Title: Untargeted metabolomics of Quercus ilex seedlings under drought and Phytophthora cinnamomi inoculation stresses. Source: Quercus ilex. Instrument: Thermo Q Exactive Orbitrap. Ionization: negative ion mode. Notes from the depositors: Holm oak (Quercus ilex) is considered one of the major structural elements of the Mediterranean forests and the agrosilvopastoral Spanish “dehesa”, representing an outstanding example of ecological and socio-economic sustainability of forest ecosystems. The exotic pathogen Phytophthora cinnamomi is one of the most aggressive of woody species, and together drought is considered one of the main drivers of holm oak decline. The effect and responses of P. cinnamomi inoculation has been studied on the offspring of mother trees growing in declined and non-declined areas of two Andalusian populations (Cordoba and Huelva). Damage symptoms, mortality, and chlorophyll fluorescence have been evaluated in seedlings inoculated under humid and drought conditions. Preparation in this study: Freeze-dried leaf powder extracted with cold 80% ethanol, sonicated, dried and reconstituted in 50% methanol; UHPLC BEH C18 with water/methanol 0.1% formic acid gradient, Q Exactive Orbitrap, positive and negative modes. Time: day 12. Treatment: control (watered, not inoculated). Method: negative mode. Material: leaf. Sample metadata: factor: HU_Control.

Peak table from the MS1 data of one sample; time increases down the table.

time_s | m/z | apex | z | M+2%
441 | 731.2509 | 9.6e5 | 1 | -
441 | 461.2027 | 5.7e6 | 1 | -
441 | 643.1827 | 4.3e6 | 1 | 9
441 | 579.1382 | 3.9e6 | 1 | -
441 | 969.4180 | 3.7e6 | 1 | 17
441 | 524.1981 | 3.2e6 | 1 | -
441 | 126.8041 | 1.1e6 | - | -
441 | 293.0876 | 8.0e5 | - | -
442 | 112.9818 | 2.9e6 | - | -
442 | 505.2081 | 2.4e6 | 1 | -
442 | 573.1847 | 1.6e6 | 1 | -
442 | 463.2192 | 1.2e6 | 1 | -
442 | 637.1653 | 9.9e5 | - | -
442 | 113.9887 | 8.5e6 | - | -
442 | 91.0036 | 4.5e6 | - | -
442 | 531.2415 | 2.1e6 | 1 | -
442 | 89.0243 | 1.6e6 | - | -
442 | 535.2193 | 7.7e5 | 1 | 62
442 | 144.9233 | 1.9e6 | - | -
442 | 500.1821 | 1.1e6 | - | -
443 | 627.1664 | 2.5e6 | - | -
443 | 463.2546 | 1.5e6 | 1 | -
443 | 551.2137 | 8.2e5 | 1 | -
443 | 597.2915 | 4.0e6 | 1 | 10
443 | 507.2394 | 1.4e6 | - | -
443 | 445.2073 | 2.6e6 | 1 | -
443 | 185.1181 | 2.6e6 | 1 | -
443 | 469.2289 | 1.1e6 | 1 | -
443 | 577.1603 | 9.2e5 | 1 | -
443 | 359.1709 | 7.9e5 | - | -
444 | 130.9440 | 8.5e6 | - | -
444 | 543.1842 | 1.2e6 | 1 | -
444 | 335.1133 | 1.2e6 | - | -
444 | 489.2343 | 1.5e6 | 1 | -
444 | 621.2160 | 1.2e6 | 1 | -
444 | 433.2078 | 1.0e6 | 1 | -
444 | 599.2130 | 8.6e5 | 1 | -
445 | 223.0974 | 8.8e5 | - | -
445 | 114.9896 | 1.9e6 | - | -
445 | 551.2703 | 1.2e6 | 1 | -
